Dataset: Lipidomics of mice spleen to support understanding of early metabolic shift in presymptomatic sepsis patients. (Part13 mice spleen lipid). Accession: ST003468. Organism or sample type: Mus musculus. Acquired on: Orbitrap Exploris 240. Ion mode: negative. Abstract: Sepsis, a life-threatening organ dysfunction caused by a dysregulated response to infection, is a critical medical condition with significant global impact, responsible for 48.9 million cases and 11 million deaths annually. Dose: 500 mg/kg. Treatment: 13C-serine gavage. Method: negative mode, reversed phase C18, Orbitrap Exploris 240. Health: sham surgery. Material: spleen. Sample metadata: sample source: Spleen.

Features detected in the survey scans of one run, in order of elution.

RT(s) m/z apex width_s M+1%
63 565.011 1.9e5 9 -
63 533.998 9.6e5 3 32
63 343.227 4.1e5 5 30
63 477.049 2.8e5 3 -
63 527.964 2.5e5 3 -
63 536.946 2.0e5 4 -
64 425.053 1.3e6 3 36
64 203.087 7.5e5 5 -
64 868.051 6.3e5 3 76
64 517.935 6.1e5 4 -
64 804.119 3.2e5 3 71
64 203.074 2.6e5 4 -
64 452.072 2.2e5 4 -
64 573.032 2.1e5 4 -
64 521.079 1.6e5 5 -
65 582.002 9.8e5 4 50
65 845.165 9.0e5 3 51
65 864.089 8.1e5 4 73
65 519.995 7.1e5 5 41
65 801.138 5.6e5 3 76
65 470.020 5.5e5 3 39
65 475.071 3.7e5 4 32
65 632.317 2.6e5 3 -
65 516.024 2.4e5 3 -
65 571.054 2.3e5 5 -
65 694.288 1.9e5 5 -
65 575.969 1.9e5 3 -
65 552.273 1.4e6 3 30
65 571.973 1.0e6 5 47
65 553.048 7.8e5 4 37
65 530.023 5.8e5 5 40
65 547.073 5.2e5 5 47
65 814.060 5.1e5 3 78
65 441.221 4.0e5 3 -
65 826.118 3.2e5 4 78
65 614.346 3.0e5 4 58
65 519.078 2.7e5 5 -
65 546.074 2.5e5 4 -
65 499.907 1.9e5 5 -
65 808.259 1.9e5 4 -
66 515.958 8.5e5 5 29
66 507.939 7.1e5 5 46
66 339.200 6.3e5 6 15
66 544.997 4.9e5 6 39
66 517.969 4.2e5 4 39
66 221.155 4.0e5 3 -
66 534.968 3.3e5 5 38
66 509.966 3.1e5 5 43
66 600.007 2.5e5 7 59
66 337.205 2.2e5 3 -
66 630.236 2.2e5 3 -
66 549.009 2.1e5 5 -
67 589.978 1.9e5 5 -
67 419.050 1.7e5 5 -
67 476.278 5.9e5 4 18
68 526.293 4.8e5 3 32
68 533.058 5.5e5 7 51
68 551.983 4.9e5 7 46
68 562.012 4.5e5 5 -
68 596.260 1.7e5 3 28
68 658.231 1.6e5 3 -
70 609.038 3.4e5 3 48
71 590.346 3.6e5 5 36
72 554.289 2.9e5 4 35
73 205.840 3.2e5 13 -
73 297.047 2.8e5 4 -
74 607.077 3.0e5 5 48
74 636.031 2.5e5 5 41
74 549.053 2.9e5 3 44
74 626.002 2.6e5 5 53
75 567.980 1.7e5 4 33
76 518.004 9.7e5 4 36
76 497.946 7.9e5 4 38
76 283.031 5.2e5 4 -
76 501.941 1.6e5 4 40
77 207.837 3.0e5 16 -
77 215.868 2.5e5 18 -
78 473.282 9.6e5 4 33
78 219.845 6.1e5 17 -
78 221.842 4.1e5 18 -
78 217.866 1.7e5 17 -
78 616.361 4.0e5 4 35
79 341.049 3.0e5 18 -
79 347.259 1.6e5 5 29
80 489.259 4.0e5 3 26
80 229.874 1.9e5 16 -
80 249.978 1.6e5 72 20
80 566.346 1.4e6 4 29
80 493.242 3.3e5 20 -
80 571.971 2.3e5 5 45
81 587.960 1.5e6 4 41
81 417.135 1.4e6 4 28
81 579.063 1.2e6 4 42
81 499.072 8.9e5 3 45
81 210.950 8.8e5 20 -
81 256.955 7.9e5 20 -
81 436.059 7.2e5 4 30
81 463.095 6.7e5 3 45
81 426.031 6.7e5 4 30
81 597.989 6.4e5 4 46
81 563.069 5.4e5 4 41
81 591.955 3.8e5 4 34
81 904.110 3.5e5 3 70
81 509.100 3.5e5 3 -
81 980.108 3.4e5 3 -
81 818.179 3.4e5 3 -
81 581.997 3.3e5 5 41
81 670.289 3.1e5 4 36
81 982.108 3.0e5 3 -
81 819.180 3.0e5 3 57
81 551.070 2.6e5 4 46
81 549.988 2.6e5 3 26
81 446.088 2.6e5 3 -
81 480.309 2.1e5 4 -
81 738.275 1.9e5 3 -
81 742.182 1.7e5 3 71
81 629.999 1.6e5 5 -
81 530.024 1.6e5 5 30
82 221.025 3.7e5 18 -
82 299.044 3.4e5 7 -
82 608.318 3.2e5 5 31
82 204.974 1.9e5 17 -
82 828.114 1.6e5 5 75
82 511.962 1.4e6 6 35
82 528.309 8.2e5 4 32
82 515.956 3.1e5 5 28
82 549.017 2.0e5 4 47
82 544.997 1.9e5 5 35
83 581.958 1.1e6 3 42
83 591.986 5.3e5 4 45
83 573.926 3.9e5 3 30
83 571.929 3.8e5 3 -
84 493.133 2.5e5 4 -
84 298.047 4.1e5 7 -
84 902.131 3.9e5 3 -
84 641.377 2.1e5 3 -
85 452.278 1.3e6 4 31
85 656.020 1.0e6 5 45
85 447.064 8.7e5 4 46
85 225.008 7.8e5 3 -
85 604.042 5.4e5 6 39
85 593.097 4.3e5 6 51
85 544.038 3.4e5 5 57
85 609.987 2.8e5 6 -
85 203.074 2.6e5 6 -
85 572.384 2.6e5 3 -
85 963.099 2.2e5 4 -
85 607.006 1.6e5 5 -
86 241.056 1.4e6 3 -
86 509.100 1.3e6 3 34
86 627.067 1.0e6 5 46
86 497.092 9.5e5 4 36
86 621.092 8.6e5 5 42
86 203.087 7.8e5 5 -
86 594.014 7.3e5 6 45
86 507.121 7.2e5 3 31
86 499.070 6.6e5 3 -
86 619.017 5.3e5 6 -
86 487.112 5.2e5 4 37
86 590.041 5.1e5 4 57
86 974.155 5.1e5 4 88
86 549.090 5.0e5 5 -
86 674.025 3.7e5 5 55
86 526.091 3.2e5 5 34
86 620.092 2.9e5 6 -
86 629.989 2.8e5 6 -
86 533.118 2.8e5 3 -
86 646.073 2.6e5 6 39
86 1021.158 2.5e5 4 76
86 419.050 2.5e5 3 -
86 561.040 2.4e5 4 -
86 663.997 2.3e5 6 -
86 1438.274 2.2e5 4 -
86 433.102 2.1e5 5 -
86 703.349 2.0e5 5 -
86 1010.132 1.9e5 5 76
86 313.078 1.8e5 4 -
86 688.039 1.8e5 7 -
86 551.012 1.8e5 5 -
86 227.495 1.7e5 5 -
86 645.992 1.4e6 6 39
86 581.060 5.6e5 3 38
86 551.087 5.3e5 6 53
86 445.084 3.7e5 5 -
86 501.069 3.5e5 4 -
86 1439.273 3.2e5 4 106
86 491.090 2.3e5 3 -
86 377.039 2.1e5 3 -
86 1020.159 2.1e5 4 -
86 201.071 1.9e5 5 -
86 623.029 1.9e5 6 -
86 592.362 1.6e5 10 -
87 556.304 4.9e5 4 37
87 583.985 4.0e5 6 56
87 434.872 2.6e5 33 -
87 640.016 1.7e5 6 -
87 645.072 5.8e5 6 -
87 620.017 2.6e5 7 39
87 550.090 2.0e5 5 -
88 608.988 5.7e5 6 -
